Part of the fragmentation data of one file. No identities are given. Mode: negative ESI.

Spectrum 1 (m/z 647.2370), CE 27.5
Ion m/z & RA \\
59.014 & 3 \\
61.988 & 2 \\
441.158 & 3 \\
442.165 & 39 \\
455.174 & 4 \\
456.179 & 13 \\
457.187 & 15 \\
469.189 & 14 \\
471.203 & 13 \\
474.156 & 44 \\
483.204 & 14 \\
484.213 & 8 \\
486.155 & 3 \\
488.170 & 23 \\
499.238 & 22 \\
501.177 & 28 \\
502.188 & 5 \\
513.218 & 9 \\
518.147 & 3 \\
543.225 & 22 \\
573.199 & 9 \\
587.216 & 100 \\

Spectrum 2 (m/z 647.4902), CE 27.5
Ion m/z & RA \\
86.894 & 2 \\
188.212 & 1 \\
195.140 & 2 \\
205.124 & 2 \\
223.134 & 23 \\
279.232 & 3 \\
399.364 & 3 \\
411.365 & 2 \\
443.354 & 8 \\
455.352 & 3 \\
493.436 & 2 \\
537.434 & 3 \\
538.719 & 2 \\
552.471 & 2 \\
555.442 & 9 \\
573.453 & 12 \\
647.490 & 100 \\

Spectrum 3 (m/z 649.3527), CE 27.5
Ion m/z & RA \\
59.014 & 14 \\
101.128 & 15 \\
467.330 & 13 \\
552.113 & 14 \\
565.758 & 14 \\
623.862 & 14 \\
649.344 & 100 \\

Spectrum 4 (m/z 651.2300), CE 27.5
Ion m/z & RA \\
59.014 & 5 \\
71.014 & 7 \\
73.029 & 2 \\
89.024 & 3 \\
99.009 & 10 \\
101.024 & 5 \\
113.024 & 3 \\
136.017 & 15 \\
151.040 & 100 \\
191.071 & 3 \\
271.025 & 2 \\
299.020 & 10 \\
314.043 & 7 \\
327.123 & 5 \\
339.124 & 2 \\
342.111 & 6 \\
357.135 & 27 \\
651.235 & 75 \\

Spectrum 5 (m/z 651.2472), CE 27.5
Ion m/z & RA \\
433.204 & 36 \\
490.166 & 44 \\
505.188 & 9 \\
592.233 & 100 \\
651.242 & 3 \\

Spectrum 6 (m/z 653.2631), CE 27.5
Ion m/z & RA \\
165.885 & 7 \\
174.932 & 6 \\
292.979 & 7 \\
499.216 & 9 \\
500.222 & 31 \\
501.228 & 33 \\
528.218 & 12 \\
559.235 & 10 \\
560.244 & 47 \\
603.225 & 8 \\
604.233 & 9 \\
635.252 & 100 \\

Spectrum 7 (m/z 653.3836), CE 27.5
Ion m/z & RA \\
65.890 & 3 \\
70.041 & 4 \\
131.067 & 4 \\
180.001 & 4 \\
206.883 & 3 \\
269.239 & 4 \\
272.024 & 4 \\
410.850 & 4 \\
653.383 & 100 \\

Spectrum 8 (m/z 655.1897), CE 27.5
Ion m/z & RA \\
96.960 & 7 \\
109.029 & 12 \\
121.030 & 3 \\
123.045 & 7 \\
149.024 & 3 \\
150.032 & 9 \\
151.040 & 100 \\
163.041 & 3 \\
165.056 & 2 \\
167.035 & 7 \\
239.054 & 3 \\
257.082 & 15 \\
295.084 & 2 \\
445.134 & 7 \\
487.144 & 4 \\
611.199 & 77 \\

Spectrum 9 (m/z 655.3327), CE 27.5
Ion m/z & RA \\
59.014 & 100 \\
116.929 & 2 \\
141.017 & 72 \\
275.063 & 6 \\
277.217 & 2 \\
359.210 & 6 \\
535.277 & 5 \\
595.298 & 7 \\

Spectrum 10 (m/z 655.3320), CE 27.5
Ion m/z & RA \\
59.014 & 100 \\
141.017 & 77 \\
275.061 & 2 \\
277.218 & 2 \\
595.309 & 3 \\

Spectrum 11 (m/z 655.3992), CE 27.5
Ion m/z & RA \\
52.407 & 6 \\
54.187 & 6 \\
55.666 & 6 \\
76.593 & 6 \\
127.366 & 7 \\
185.668 & 7 \\
373.648 & 8 \\
648.448 & 8 \\
655.398 & 100 \\

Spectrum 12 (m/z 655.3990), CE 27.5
Ion m/z & RA \\
73.925 & 3 \\
84.982 & 4 \\
98.083 & 4 \\
116.928 & 7 \\
276.219 & 5 \\
556.534 & 5 \\
655.399 & 100 \\

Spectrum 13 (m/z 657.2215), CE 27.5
Ion m/z & RA \\
494.162 & 1 \\
507.168 & 21 \\
510.152 & 1 \\
521.148 & 6 \\
534.160 & 3 \\
535.165 & 3 \\
539.156 & 7 \\
549.179 & 13 \\
551.165 & 1 \\
553.173 & 47 \\
554.181 & 2 \\
566.185 & 6 \\
567.187 & 1 \\
581.203 & 4 \\
657.221 & 100 \\

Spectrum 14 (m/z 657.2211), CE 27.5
Ion m/z & RA \\
59.014 & 5 \\
101.032 & 2 \\
164.933 & 3 \\
219.914 & 2 \\
476.182 & 2 \\
495.169 & 2 \\
507.170 & 16 \\
521.154 & 5 \\
539.159 & 13 \\
549.184 & 5 \\
553.175 & 64 \\
598.173 & 3 \\
657.221 & 100 \\

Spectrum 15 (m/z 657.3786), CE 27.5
Ion m/z & RA \\
189.818 & 7 \\
563.635 & 8 \\
583.960 & 10 \\
657.378 & 100 \\

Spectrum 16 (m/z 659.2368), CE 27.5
Ion m/z & RA \\
62.042 & 4 \\
73.036 & 5 \\
130.075 & 5 \\
139.111 & 5 \\
143.919 & 4 \\
315.898 & 5 \\
423.976 & 5 \\
431.819 & 6 \\
496.182 & 5 \\
498.149 & 5 \\
512.173 & 41 \\
555.188 & 10 \\
585.202 & 8 \\
659.237 & 100 \\

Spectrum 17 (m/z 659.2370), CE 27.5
Ion m/z & RA \\
75.008 & 1 \\
441.194 & 3 \\
453.193 & 1 \\
465.194 & 3 \\
467.207 & 1 \\
469.224 & 4 \\
479.208 & 4 \\
482.197 & 2 \\
486.195 & 1 \\
493.191 & 1 \\
496.176 & 11 \\
507.202 & 3 \\
509.183 & 4 \\
512.169 & 22 \\
523.200 & 2 \\
524.209 & 6 \\
528.166 & 1 \\
536.171 & 6 \\
551.196 & 1 \\
555.189 & 13 \\
585.201 & 3 \\
659.237 & 100 \\

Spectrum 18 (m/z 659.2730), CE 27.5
Ion m/z & RA \\
59.014 & 20 \\
71.014 & 4 \\
78.986 & 2 \\
80.965 & 29 \\
94.981 & 9 \\
101.024 & 4 \\
122.976 & 2 \\
125.024 & 5 \\
148.991 & 2 \\
152.986 & 8 \\
164.986 & 14 \\
182.996 & 2 \\
206.997 & 5 \\
225.008 & 33 \\
243.018 & 4 \\
277.217 & 2 \\
299.043 & 8 \\
577.270 & 100 \\
617.401 & 3 \\

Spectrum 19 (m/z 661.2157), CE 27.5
Ion m/z & RA \\
59.014 & 1 \\
73.029 & 1 \\
129.019 & 3 \\
147.030 & 1 \\
443.174 & 1 \\
456.183 & 1 \\
471.206 & 5 \\
481.187 & 2 \\
484.175 & 4 \\
498.152 & 14 \\
499.162 & 1 \\
511.160 & 2 \\
514.150 & 34 \\
515.157 & 2 \\
526.186 & 4 \\
538.146 & 4 \\
553.171 & 1 \\
557.169 & 18 \\
587.179 & 5 \\
629.187 & 1 \\
655.205 & 1 \\
661.216 & 100 \\

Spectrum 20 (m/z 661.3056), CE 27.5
Ion m/z & RA \\
99.926 & 26 \\
100.934 & 7 \\
115.921 & 20 \\
116.928 & 100 \\
197.119 & 13 \\
277.217 & 22 \\
279.032 & 4 \\
281.049 & 5 \\
557.260 & 8 \\
643.294 & 4 \\
661.306 & 75 \\

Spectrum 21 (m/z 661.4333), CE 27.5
Ion m/z & RA \\
59.014 & 100 \\
71.014 & 4 \\
85.030 & 5 \\
101.024 & 4 \\
113.024 & 2 \\
240.921 & 2 \\
274.126 & 2 \\
428.371 & 2 \\
579.286 & 3 \\
661.432 & 4 \\

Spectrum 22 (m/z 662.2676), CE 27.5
Ion m/z & RA \\
61.988 & 100 \\
179.868 & 2 \\
193.050 & 3 \\

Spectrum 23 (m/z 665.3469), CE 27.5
Ion m/z & RA \\
59.014 & 3 \\
116.928 & 1 \\
294.880 & 1 \\
348.977 & 1 \\
369.107 & 1 \\
665.346 & 100 \\

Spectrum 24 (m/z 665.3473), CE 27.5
Ion m/z & RA \\
59.014 & 1 \\
629.373 & 1 \\
665.347 & 100 \\

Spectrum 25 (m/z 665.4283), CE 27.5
Ion m/z & RA \\
59.014 & 100 \\
665.424 & 7 \\

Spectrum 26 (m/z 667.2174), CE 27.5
Ion m/z & RA \\
57.034 & 2 \\
99.045 & 1 \\
117.917 & 1 \\
125.024 & 1 \\
247.973 & 1 \\
254.804 & 1 \\
495.169 & 8 \\
507.169 & 32 \\
508.179 & 2 \\
521.182 & 7 \\
522.191 & 2 \\
523.199 & 2 \\
533.143 & 1 \\
534.158 & 6 \\
535.173 & 4 \\
549.178 & 18 \\
553.171 & 8 \\
554.181 & 4 \\
566.177 & 9 \\
581.210 & 8 \\
635.215 & 1 \\
667.218 & 100 \\

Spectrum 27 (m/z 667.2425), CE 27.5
Ion m/z & RA \\
417.209 & 15 \\
431.223 & 4 \\
433.211 & 7 \\
445.204 & 67 \\
448.190 & 4 \\
459.219 & 4 \\
460.227 & 17 \\
463.213 & 12 \\
477.232 & 29 \\
505.224 & 13 \\
519.237 & 4 \\
532.216 & 16 \\
535.193 & 20 \\
547.236 & 100 \\
547.320 & 4 \\
564.244 & 6 \\
579.266 & 17 \\
591.228 & 16 \\
608.226 & 12 \\
623.253 & 23 \\
635.221 & 9 \\
667.241 & 69 \\

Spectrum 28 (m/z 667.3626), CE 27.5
Ion m/z & RA \\
51.924 & 1 \\
59.014 & 1 \\
142.158 & 1 \\
163.900 & 1 \\
621.873 & 1 \\
667.363 & 100 \\

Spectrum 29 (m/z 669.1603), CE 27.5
Ion m/z & RA \\
268.037 & 21 \\
283.062 & 100 \\
669.158 & 24 \\

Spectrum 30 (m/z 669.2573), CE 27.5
Ion m/z & RA \\
206.045 & 2 \\
223.124 & 5 \\
225.103 & 4 \\
225.140 & 6 \\
281.094 & 2 \\
360.135 & 4 \\
463.213 & 2 \\
477.234 & 16 \\
478.237 & 2 \\
499.214 & 8 \\
504.177 & 13 \\
505.223 & 14 \\
515.209 & 4 \\
517.225 & 7 \\
543.206 & 6 \\
549.221 & 4 \\
561.212 & 12 \\
575.233 & 6 \\
593.240 & 2 \\
605.208 & 2 \\
637.231 & 100 \\
669.258 & 76 \\

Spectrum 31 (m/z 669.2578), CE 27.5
Ion m/z & RA \\
59.014 & 23 \\
116.929 & 51 \\
117.929 & 18 \\
142.105 & 5 \\
204.081 & 6 \\
206.872 & 6 \\
265.884 & 5 \\
333.124 & 6 \\
419.190 & 6 \\
435.185 & 5 \\
436.193 & 9 \\
489.190 & 5 \\
490.201 & 5 \\
491.207 & 10 \\
553.644 & 5 \\
560.864 & 5 \\
577.652 & 7 \\
593.242 & 10 \\
595.222 & 22 \\
610.245 & 9 \\
625.271 & 33 \\
669.259 & 100 \\

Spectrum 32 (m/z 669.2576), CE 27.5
Ion m/z & RA \\
116.928 & 2 \\
225.103 & 4 \\
225.139 & 5 \\
463.214 & 3 \\
475.214 & 3 \\
477.236 & 9 \\
478.238 & 4 \\
499.213 & 8 \\
504.176 & 9 \\
505.223 & 11 \\
507.202 & 2 \\
515.208 & 3 \\
517.225 & 3 \\
543.207 & 4 \\
549.218 & 3 \\
561.216 & 8 \\
575.230 & 4 \\
595.219 & 3 \\
637.231 & 100 \\
669.251 & 3 \\

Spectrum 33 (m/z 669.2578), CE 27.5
Ion m/z & RA \\
99.045 & 5 \\
106.066 & 11 \\
239.119 & 4 \\
372.172 & 2 \\
382.159 & 8 \\
400.169 & 2 \\
473.197 & 4 \\
499.213 & 2 \\
501.194 & 4 \\
515.211 & 12 \\
516.217 & 5 \\
528.180 & 2 \\
543.206 & 12 \\
575.229 & 19 \\
619.221 & 100 \\
637.230 & 10 \\
669.258 & 18 \\

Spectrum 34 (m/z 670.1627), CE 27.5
Ion m/z & RA \\
134.047 & 100 \\
328.045 & 38 \\

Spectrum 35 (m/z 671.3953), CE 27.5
Ion m/z & RA \\
59.014 & 1 \\
77.918 & 1 \\
86.972 & 1 \\
89.024 & 1 \\
253.294 & 1 \\
351.868 & 1 \\
518.004 & 1 \\
671.393 & 100 \\

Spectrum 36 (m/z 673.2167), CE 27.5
Ion m/z & RA \\
56.934 & 2 \\
59.014 & 1 \\
64.939 & 2 \\
79.996 & 1 \\
116.928 & 2 \\
169.034 & 2 \\
207.984 & 2 \\
466.166 & 2 \\
467.168 & 2 \\
483.203 & 7 \\
493.187 & 2 \\
510.153 & 13 \\
526.151 & 41 \\
569.168 & 15 \\
613.430 & 4 \\
673.217 & 100 \\

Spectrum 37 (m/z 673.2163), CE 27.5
Ion m/z & RA \\
75.009 & 1 \\
455.174 & 2 \\
466.165 & 2 \\
468.181 & 2 \\
473.182 & 3 \\
479.173 & 2 \\
481.189 & 2 \\
483.206 & 7 \\
493.191 & 3 \\
496.181 & 3 \\
510.153 & 19 \\
511.167 & 2 \\
521.184 & 2 \\
523.161 & 6 \\
525.177 & 2 \\
526.150 & 25 \\
537.177 & 3 \\
538.188 & 4 \\
550.149 & 4 \\
569.169 & 17 \\
641.192 & 2 \\
673.217 & 100 \\

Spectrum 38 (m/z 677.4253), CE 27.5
Ion m/z & RA \\
129.092 & 7 \\
141.092 & 3 \\
163.113 & 2 \\
185.118 & 13 \\
197.118 & 11 \\
203.106 & 2 \\
209.118 & 26 \\
219.100 & 3 \\
221.116 & 9 \\
231.100 & 37 \\
247.095 & 3 \\
249.112 & 100 \\
291.197 & 3 \\
309.209 & 2 \\
327.218 & 28 \\
349.199 & 2 \\
677.426 & 29 \\

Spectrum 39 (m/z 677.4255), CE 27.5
Ion m/z & RA \\
59.014 & 2 \\
209.118 & 23 \\
211.133 & 2 \\
219.100 & 2 \\
221.116 & 8 \\
231.100 & 29 \\
233.117 & 9 \\
249.111 & 100 \\
307.191 & 2 \\
325.202 & 16 \\
329.234 & 7 \\
677.427 & 25 \\

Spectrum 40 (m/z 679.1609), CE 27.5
Ion m/z & RA \\
78.959 & 4 \\
110.036 & 2 \\
110.985 & 6 \\
111.020 & 100 \\
225.017 & 12 \\
337.044 & 50 \\

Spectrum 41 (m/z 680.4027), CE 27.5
Ion m/z & RA \\
59.014 & 13 \\
61.988 & 100 \\
89.024 & 2 \\
620.424 & 6 \\

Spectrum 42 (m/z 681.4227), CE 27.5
Ion m/z & RA \\
59.014 & 100 \\
681.424 & 12 \\

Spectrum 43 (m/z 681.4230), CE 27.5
Ion m/z & RA \\
59.014 & 100 \\
681.428 & 12 \\

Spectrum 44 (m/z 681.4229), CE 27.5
Ion m/z & RA \\
59.014 & 100 \\
681.424 & 11 \\

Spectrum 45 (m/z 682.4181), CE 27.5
Ion m/z & RA \\
59.014 & 3 \\
61.988 & 100 \\
622.434 & 2 \\

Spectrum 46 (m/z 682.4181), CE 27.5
Ion m/z & RA \\
59.014 & 12 \\
61.988 & 100 \\
622.430 & 3 \\

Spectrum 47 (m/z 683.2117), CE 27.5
Ion m/z & RA \\
127.015 & 23 \\
468.177 & 6 \\
479.176 & 2 \\
483.203 & 6 \\
493.188 & 12 \\
500.171 & 4 \\
506.168 & 5 \\
507.170 & 2 \\
510.154 & 9 \\
521.185 & 14 \\
523.165 & 2 \\
525.174 & 2 \\
534.169 & 8 \\
536.146 & 6 \\
537.175 & 3 \\
550.152 & 8 \\
551.175 & 2 \\
569.167 & 6 \\
607.192 & 2 \\
641.189 & 6 \\
651.187 & 5 \\
683.211 & 100 \\

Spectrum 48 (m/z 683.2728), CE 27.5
Ion m/z & RA \\
99.130 & 1 \\
116.928 & 1 \\
146.069 & 1 \\
182.809 & 1 \\
310.232 & 1 \\
354.161 & 1 \\
449.202 & 2 \\
477.199 & 2 \\
489.195 & 3 \\
490.163 & 5 \\
491.174 & 2 \\
504.180 & 15 \\
505.188 & 21 \\
545.184 & 7 \\
565.213 & 2 \\
577.209 & 1 \\
591.222 & 9 \\
592.234 & 7 \\
593.242 & 7 \\
651.245 & 23 \\
652.255 & 5 \\
683.273 & 100 \\

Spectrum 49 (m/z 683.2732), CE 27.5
Ion m/z & RA \\
59.950 & 2 \\
101.007 & 2 \\
119.013 & 2 \\
344.140 & 3 \\
505.189 & 12 \\
577.211 & 4 \\
591.224 & 13 \\
593.241 & 15 \\
651.249 & 14 \\
683.273 & 100 \\

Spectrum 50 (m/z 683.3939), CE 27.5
Ion m/z & RA \\
51.896 & 78 \\
70.092 & 97 \\
72.090 & 84 \\
619.848 & 100 \\

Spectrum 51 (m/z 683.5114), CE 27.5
Ion m/z & RA \\
59.014 & 100 \\
255.233 & 10 \\

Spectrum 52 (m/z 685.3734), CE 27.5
Ion m/z & RA \\
59.014 & 1 \\
101.024 & 1 \\
103.086 & 1 \\
104.943 & 1 \\
113.024 & 1 \\
175.846 & 1 \\
252.717 & 1 \\
295.907 & 1 \\
519.294 & 1 \\
581.279 & 1 \\
685.373 & 100 \\

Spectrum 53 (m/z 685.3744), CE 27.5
Ion m/z & RA \\
55.033 & 1 \\
59.014 & 1 \\
60.989 & 1 \\
61.925 & 1 \\
63.951 & 1 \\
64.929 & 1 \\
283.064 & 1 \\
284.148 & 1 \\
685.372 & 100 \\

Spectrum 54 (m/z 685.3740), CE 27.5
Ion m/z & RA \\
57.034 & 1 \\
59.014 & 1 \\
92.231 & 1 \\
685.373 & 100 \\

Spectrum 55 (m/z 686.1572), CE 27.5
Ion m/z & RA \\
133.016 & 10 \\
150.042 & 100 \\
344.040 & 42 \\

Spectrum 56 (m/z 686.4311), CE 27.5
Ion m/z & RA \\
99.926 & 3 \\
116.929 & 100 \\
117.019 & 3 \\

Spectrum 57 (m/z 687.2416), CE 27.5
Ion m/z & RA \\
119.050 & 28 \\
163.040 & 100 \\
179.056 & 9 \\
325.093 & 48 \\

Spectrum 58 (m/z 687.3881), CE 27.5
Ion m/z & RA \\
55.616 & 2 \\
59.014 & 3 \\
71.014 & 3 \\
89.794 & 2 \\
124.723 & 3 \\
186.596 & 3 \\
311.624 & 2 \\
687.390 & 100 \\

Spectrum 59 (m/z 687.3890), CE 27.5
Ion m/z & RA \\
55.987 & 1 \\
59.014 & 2 \\
61.935 & 1 \\
74.931 & 1 \\
113.025 & 1 \\
117.835 & 1 \\
139.027 & 1 \\
178.227 & 1 \\
687.389 & 100 \\

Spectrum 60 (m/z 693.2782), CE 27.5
Ion m/z & RA \\
59.014 & 8 \\
113.024 & 4 \\
119.050 & 7 \\
136.016 & 5 \\
151.040 & 21 \\
163.040 & 8 \\
175.040 & 8 \\
243.113 & 9 \\
244.121 & 9 \\
255.114 & 7 \\
257.093 & 30 \\
259.108 & 12 \\
272.117 & 35 \\
275.104 & 25 \\
290.128 & 25 \\
316.107 & 11 \\
331.131 & 6 \\
334.118 & 15 \\
349.141 & 100 \\
357.134 & 7 \\
501.138 & 6 \\
617.262 & 10 \\

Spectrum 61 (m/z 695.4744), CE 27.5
Ion m/z & RA \\
129.092 & 5 \\
171.103 & 9 \\
193.123 & 3 \\
197.118 & 7 \\
199.133 & 2 \\
211.134 & 16 \\
293.212 & 19 \\
311.223 & 100 \\

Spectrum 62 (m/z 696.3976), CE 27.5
Ion m/z & RA \\
59.014 & 14 \\
61.988 & 100 \\
636.413 & 3 \\

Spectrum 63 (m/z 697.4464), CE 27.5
Ion m/z & RA \\
120.004 & 20 \\
131.056 & 22 \\
135.110 & 19 \\
697.443 & 100 \\

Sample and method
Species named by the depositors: Astragalus membranaceus
Mass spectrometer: Q Exactive
Study: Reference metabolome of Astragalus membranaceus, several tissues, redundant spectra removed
